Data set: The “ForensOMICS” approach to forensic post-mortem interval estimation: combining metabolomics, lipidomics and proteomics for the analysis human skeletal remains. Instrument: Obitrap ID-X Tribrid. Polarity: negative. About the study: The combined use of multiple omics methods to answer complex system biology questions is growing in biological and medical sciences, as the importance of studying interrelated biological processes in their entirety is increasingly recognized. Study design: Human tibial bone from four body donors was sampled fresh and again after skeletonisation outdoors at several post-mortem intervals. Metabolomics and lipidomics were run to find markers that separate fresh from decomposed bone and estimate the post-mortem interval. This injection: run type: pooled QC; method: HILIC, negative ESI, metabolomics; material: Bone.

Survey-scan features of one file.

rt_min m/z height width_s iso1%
2.25 402.299 6.7e4 6 -
2.25 430.352 5.1e4 12 -
2.26 715.002 1.8e5 5 18
2.26 514.891 7.2e4 17 -
2.26 445.258 7.2e4 17 -
2.26 539.073 6.5e4 10 56
2.26 588.895 5.2e4 12 -
2.26 536.882 5.1e4 8 -
2.27 521.386 7.4e4 5 54
2.27 410.362 6.8e4 5 -
2.28 599.318 2.4e5 6 28
2.28 894.516 2.0e5 6 42
2.28 627.143 1.7e5 5 60
2.28 426.320 1.2e5 7 -
2.28 411.309 1.2e5 9 -
2.28 680.439 1.1e5 6 -
2.28 449.325 1.0e5 13 -
2.28 526.312 7.1e4 5 -
2.28 729.513 6.9e4 8 -
2.28 509.333 6.5e4 6 -
2.28 476.276 5.7e4 6 -
2.28 636.484 5.6e4 7 -
2.28 354.299 5.3e4 10 -
2.28 658.499 5.2e4 10 -
2.28 569.403 5.1e4 8 -
2.28 475.341 4.8e4 10 -
2.29 471.330 1.1e5 6 -
2.29 641.508 9.5e4 6 56
2.29 455.299 6.8e4 6 -
2.31 410.326 1.1e5 9 -
2.31 559.344 7.4e4 19 57
2.31 460.305 7.2e4 6 -
2.31 370.294 4.8e4 4 -
2.33 687.128 1.5e5 10 68
2.33 437.325 1.5e5 8 31
2.33 508.302 1.2e5 5 26
2.33 443.299 1.0e5 7 -
2.33 369.299 8.6e4 7 -
2.33 553.315 8.5e4 6 -
2.34 659.505 2.0e5 5 51
2.34 524.297 1.8e5 11 31
2.34 773.591 1.1e5 5 68
2.34 626.368 8.5e4 3 -
2.34 731.544 7.5e4 5 59
2.34 477.359 1.4e5 6 32
2.34 581.403 8.4e4 11 42
2.34 395.219 8.2e4 5 -
2.34 388.341 7.7e4 5 -
2.34 512.282 7.4e4 5 -
2.35 655.440 1.8e5 5 41
2.35 469.315 1.7e5 6 -
2.35 368.315 1.0e5 6 28
2.35 497.091 5.7e4 5 42
2.35 841.601 4.7e4 9 -
2.35 397.330 4.7e4 6 -
2.36 681.455 1.1e5 7 -
2.36 377.141 1.1e5 5 34
2.36 353.304 1.0e5 5 -
2.36 423.346 8.7e4 22 -
2.36 431.311 8.4e4 9 -
2.37 391.250 1.5e5 6 27
2.37 509.383 7.9e4 16 -
2.37 424.378 6.1e4 5 -
2.37 455.336 5.7e4 6 -
2.37 611.131 5.4e4 6 -
2.37 647.107 4.9e4 6 -
2.37 674.126 4.9e4 5 45
2.38 523.362 1.6e5 7 35
2.38 724.465 8.6e4 7 -
2.38 470.319 4.9e4 6 -
2.39 553.125 1.0e5 12 57
2.39 457.315 1.0e5 7 -
2.39 653.403 9.4e4 6 -
2.39 750.124 8.5e4 5 67
2.39 393.299 8.3e4 7 -
2.39 398.326 8.1e4 8 -
2.39 654.407 7.6e4 6 -
2.39 723.105 6.2e4 9 -
2.39 682.458 6.0e4 7 -
2.39 657.423 5.5e4 11 -
2.39 579.384 4.9e4 12 -
2.40 692.399 6.9e4 5 -
2.40 540.280 6.4e4 5 -
2.40 802.121 5.2e4 2 76
2.40 691.440 5.1e4 11 -
2.41 718.415 1.0e5 6 35
2.41 592.292 9.8e4 5 34
2.42 1035.659 8.7e4 4 44
2.42 371.064 8.4e4 9 -
2.42 530.369 7.9e4 16 -
2.42 530.300 7.6e4 6 53
2.42 693.394 6.4e4 6 49
2.42 801.121 5.7e4 5 -
2.43 691.395 1.8e5 7 -
2.43 744.290 1.8e5 5 34
2.43 480.307 1.6e5 5 21
2.43 404.291 1.6e5 10 -
2.43 812.277 1.1e5 5 -
2.43 424.342 7.5e4 6 -
2.43 879.617 6.2e4 12 -
2.43 670.286 6.2e4 5 -
2.43 569.065 6.1e4 9 -
2.43 682.259 5.7e4 6 -
2.43 575.298 5.6e4 3 -
2.43 550.482 4.6e4 7 -
2.44 478.312 1.3e5 4 -
2.44 369.157 1.2e5 26 32
2.44 416.282 9.0e4 16 -
2.44 388.297 6.9e4 5 -
2.44 451.292 6.4e4 5 -
2.44 880.265 5.3e4 6 -
2.44 421.103 5.0e4 5 -
2.45 634.331 2.3e5 8 -
2.45 554.440 5.9e4 11 -
2.45 660.280 5.8e4 5 -
2.45 750.480 5.7e4 8 -
2.45 418.307 4.9e4 6 -
2.46 567.460 2.0e5 7 44
2.46 471.331 1.9e5 6 44
2.46 419.255 1.8e5 6 26
2.46 453.356 1.5e5 7 -
2.46 421.278 1.2e5 11 -
2.46 535.398 1.1e5 10 45
2.46 379.320 1.1e5 5 -
2.46 443.347 9.4e4 5 -
2.46 666.529 8.9e4 15 49
2.46 361.273 7.7e4 11 -
2.46 642.376 5.8e4 13 -
2.46 750.246 5.8e4 6 -
2.46 732.440 5.1e4 6 -
2.46 495.330 5.1e4 13 -
2.46 439.354 5.0e4 9 -
2.46 411.346 5.0e4 8 -
2.46 863.585 4.7e4 19 -
2.46 637.430 4.6e4 4 -
2.47 412.341 2.3e5 6 30
2.47 451.341 2.2e5 10 34
2.47 605.440 2.1e5 13 -
2.47 479.372 1.7e5 7 35
2.47 467.336 1.7e5 11 42
2.47 451.309 1.6e5 12 -
2.47 403.156 1.6e5 5 -
2.47 730.436 1.4e5 22 -
2.47 573.450 1.3e5 12 -
2.47 496.435 9.7e4 6 -
2.47 386.281 8.5e4 5 -
2.47 433.189 7.5e4 4 -
2.47 622.466 7.5e4 9 -
2.47 435.346 7.1e4 25 -
2.47 367.284 6.3e4 11 -
2.47 506.326 5.7e4 7 -
2.47 417.335 5.6e4 4 -
2.47 570.450 5.1e4 6 -
2.47 415.340 4.8e4 4 -
2.47 631.441 4.7e4 4 -
2.48 425.325 2.3e5 7 39
2.48 602.368 2.1e5 5 56
2.48 702.319 1.3e5 6 28
2.48 439.206 1.1e5 5 -
2.48 779.551 1.0e5 8 37
2.48 783.560 8.1e4 6 66
2.48 363.289 7.7e4 6 -
2.48 677.552 6.7e4 6 -
2.48 439.396 5.6e4 4 -
2.48 569.164 5.2e4 2 -
2.48 763.445 5.0e4 2 -
2.49 381.274 6.9e4 6 -
2.49 604.456 5.4e4 9 -
2.50 481.329 1.8e5 16 -
2.50 689.446 1.8e5 5 52
2.50 576.428 1.2e5 6 -
2.50 402.312 1.0e5 5 -
2.50 448.341 7.6e4 3 -
2.50 572.342 6.9e4 15 -
2.50 738.481 5.9e4 9 -
2.50 546.417 5.0e4 2 -
2.51 407.315 2.4e5 6 30
2.51 809.575 2.1e5 8 46
2.51 422.326 2.0e5 5 -
2.51 633.486 1.7e5 3 53
2.51 438.393 1.7e5 5 -
2.51 562.248 1.3e5 4 -
2.51 585.490 1.2e5 3 -
2.51 439.282 1.1e5 12 -
2.51 400.341 1.0e5 4 -
2.51 727.496 9.8e4 11 60
2.51 770.306 9.2e4 5 -
2.51 867.617 9.0e4 11 49
2.51 441.193 8.1e4 5 -
2.51 755.528 8.0e4 6 -
2.51 355.320 7.7e4 5 -
2.51 586.493 7.4e4 4 -
2.51 526.865 6.5e4 6 -
2.51 481.388 5.7e4 6 -
2.51 764.576 5.5e4 18 -
2.51 823.553 5.4e4 6 -
2.51 675.387 4.9e4 6 -
2.51 752.498 4.8e4 6 -
2.51 669.545 4.7e4 4 -
2.51 628.383 4.6e4 3 -
2.52 497.346 2.6e5 6 37
2.52 701.162 2.3e5 5 70
2.52 617.353 2.0e5 18 -
2.52 697.486 1.8e5 8 -
2.52 527.288 1.4e5 8 -
2.52 423.309 1.4e5 7 -
2.52 851.585 1.1e5 10 -
2.52 452.373 1.1e5 5 -
2.52 425.362 1.1e5 13 -
2.52 673.542 1.1e5 4 58
2.52 731.439 1.1e5 23 -
2.52 587.429 1.1e5 12 47
2.52 805.621 9.4e4 9 50
2.52 624.454 8.8e4 12 -
2.52 592.360 8.5e4 8 -
2.52 469.127 8.1e4 8 -
2.52 853.560 7.6e4 9 -
2.52 538.444 7.6e4 11 -
2.52 657.457 7.5e4 11 -
2.52 865.600 7.5e4 9 76
2.52 625.429 7.3e4 7 -
2.52 683.420 7.2e4 16 -
2.52 649.406 7.1e4 3 -
2.52 507.415 7.0e4 3 -
2.52 576.497 7.0e4 11 46
2.52 821.574 7.0e4 6 -
2.52 648.368 6.5e4 8 -
2.52 599.449 6.4e4 5 -
2.52 777.537 6.3e4 12 -
2.52 512.176 6.3e4 16 -
2.52 449.293 5.8e4 3 -
2.52 421.330 5.6e4 7 -
2.52 592.491 5.6e4 10 -
2.52 467.372 5.5e4 14 -
2.52 466.301 5.5e4 10 -
2.52 590.362 5.4e4 2 -
2.52 724.504 5.3e4 7 -
2.52 1009.586 5.1e4 5 -
2.52 465.302 4.9e4 6 -
2.52 452.311 4.6e4 12 -
2.53 553.034 1.2e5 4 -
2.53 483.328 1.1e5 15 -
2.53 537.377 8.2e4 7 -
2.53 893.632 8.0e4 12 65
2.53 883.610 6.9e4 9 -
2.53 791.564 6.0e4 7 -
2.53 409.255 6.0e4 4 -
2.53 411.269 6.0e4 11 -
2.53 499.435 5.8e4 8 -
2.53 867.578 5.3e4 6 -
2.54 381.299 2.1e5 6 27
2.54 775.607 1.8e5 4 45
2.54 514.297 1.4e5 3 -
2.54 583.471 1.2e5 2 -
2.54 651.445 1.0e5 8 52
2.54 533.455 1.0e5 4 -
2.54 597.503 8.0e4 6 -
2.54 597.399 7.7e4 7 -
2.54 825.570 7.6e4 13 -
2.54 659.502 7.6e4 2 -
2.54 491.340 7.0e4 12 -
2.54 675.442 6.0e4 9 -
2.54 441.279 6.0e4 11 -
2.54 400.907 4.8e4 2 -
2.54 921.700 4.7e4 14 -
2.55 470.355 1.5e5 8 -
2.55 416.315 1.2e5 7 -
2.55 835.591 1.2e5 10 56
2.55 397.235 1.1e5 6 -
2.55 505.424 9.9e4 7 43
2.55 600.374 8.6e4 16 -
2.55 733.561 8.3e4 3 -
2.55 852.555 7.7e4 6 -
2.55 437.266 7.3e4 6 -
2.55 751.495 6.9e4 13 -
2.55 613.151 6.1e4 7 -
2.55 494.150 5.3e4 20 -
2.55 574.453 4.6e4 12 -
2.56 387.285 2.5e5 4 25
2.56 465.356 1.6e5 6 26
2.56 397.330 1.6e5 5 -
2.56 623.450 1.5e5 11 -
2.56 511.174 1.5e5 17 -
2.56 781.544 1.1e5 9 -
2.56 507.329 8.6e4 5 -
2.56 723.502 7.8e4 12 -
2.56 655.441 7.3e4 5 -
2.56 417.284 7.3e4 6 -
2.56 721.486 7.2e4 13 -
2.56 561.414 6.9e4 14 -
2.56 639.410 6.5e4 11 -
2.56 698.490 6.4e4 9 -
2.56 573.391 6.3e4 8 -
2.56 495.365 5.9e4 6 -
2.56 365.130 5.5e4 2 -
2.56 369.299 5.5e4 10 -
2.56 475.287 5.5e4 3 -
2.56 547.400 5.4e4 9 -
2.56 392.278 5.4e4 4 -
2.56 839.586 5.2e4 9 -
2.56 512.311 4.9e4 7 -
2.57 569.334 2.5e5 14 42
2.57 403.286 2.4e5 12 -
2.57 725.482 2.2e5 9 -
2.57 588.264 1.8e5 7 41
2.57 625.465 1.4e5 8 54
2.57 707.471 1.3e5 16 -
2.57 639.500 1.2e5 5 40
2.57 409.342 1.0e5 4 -
2.57 710.489 1.0e5 18 -
2.57 771.615 9.9e4 5 55
2.57 503.182 9.6e4 5 -
2.57 398.130 9.6e4 5 -
2.57 807.560 8.4e4 11 63
2.57 545.163 7.1e4 6 -
2.57 477.156 6.4e4 8 -
2.57 620.451 6.0e4 13 -
2.57 642.394 5.7e4 2 -
2.57 623.415 5.7e4 5 -
2.57 881.594 5.7e4 20 -
2.57 625.394 5.6e4 6 -
2.57 552.347 5.4e4 3 -
2.57 370.294 5.4e4 8 -
2.57 778.544 5.3e4 12 -
2.57 427.161 5.1e4 5 -
2.57 492.277 4.9e4 4 -
2.57 700.623 4.7e4 2 -
2.58 691.534 2.1e5 9 51
2.58 683.470 2.0e5 6 41
2.58 405.302 1.9e5 14 -
2.58 694.428 9.4e4 8 -
2.58 712.506 8.1e4 6 -
2.58 505.334 7.8e4 6 -
2.58 370.242 7.1e4 12 -
2.58 679.440 6.4e4 7 -
2.58 375.255 6.4e4 13 -
2.58 382.330 6.4e4 4 -
2.58 558.303 6.3e4 5 -
2.58 753.512 5.6e4 13 -
2.58 849.569 5.5e4 16 -
2.58 477.176 5.5e4 6 -
2.58 684.420 5.1e4 14 -
2.58 612.389 4.7e4 11 -
2.58 477.303 4.7e4 5 -
2.59 381.335 1.9e5 6 -
2.59 578.380 1.7e5 4 -
2.59 355.284 1.3e5 5 -
2.59 415.206 1.1e5 6 -
2.59 550.349 1.1e5 6 -
2.59 365.304 1.1e5 11 -
2.59 661.398 8.9e4 6 -
2.59 628.144 8.2e4 3 -
2.59 1115.034 7.8e4 5 -
2.59 535.339 7.3e4 8 -
2.59 773.485 7.0e4 18 -
2.59 639.445 6.6e4 15 -
2.59 653.552 6.1e4 6 -
2.59 483.193 5.9e4 4 -
2.59 719.470 5.8e4 8 -
2.59 528.290 5.7e4 12 -
2.59 484.360 5.7e4 4 -
2.59 769.543 5.1e4 5 76
2.59 507.367 4.7e4 7 -
2.60 464.282 2.6e5 6 25
2.60 414.357 2.3e5 5 -
2.60 683.545 1.6e5 6 53
2.60 368.279 1.4e5 5 -
2.60 761.147 1.3e5 5 77
2.60 397.087 8.2e4 9 -
2.60 409.189 7.9e4 6 -
2.60 748.647 7.3e4 5 -
2.60 367.320 4.9e4 13 -
2.61 711.501 1.5e5 12 -
2.61 406.344 1.1e5 6 -
2.61 504.269 7.5e4 5 -
2.62 422.362 1.6e5 9 37
2.62 627.143 9.5e4 5 -
2.62 433.363 6.2e4 6 -
2.62 358.250 5.8e4 4 -
2.63 351.184 1.7e5 4 -
2.63 424.273 1.5e5 5 -
2.63 511.308 1.5e5 9 -
2.63 352.188 1.4e5 5 -
2.63 552.461 1.3e5 5 36
2.63 494.358 1.3e5 15 -
2.63 362.245 1.2e5 4 -
2.63 593.365 1.2e5 8 -
2.63 531.328 1.2e5 5 53
2.63 387.161 1.1e5 4 -
2.63 726.482 1.1e5 13 -
2.63 562.357 1.1e5 6 -
2.63 795.614 1.1e5 5 59
2.63 389.158 9.9e4 4 -
2.63 426.270 9.6e4 5 -
2.63 627.445 8.9e4 6 -
2.63 413.245 6.9e4 2 -
2.63 727.593 6.7e4 8 -
2.63 522.081 6.1e4 5 50
2.63 479.119 6.1e4 4 -
2.63 389.264 5.9e4 5 -
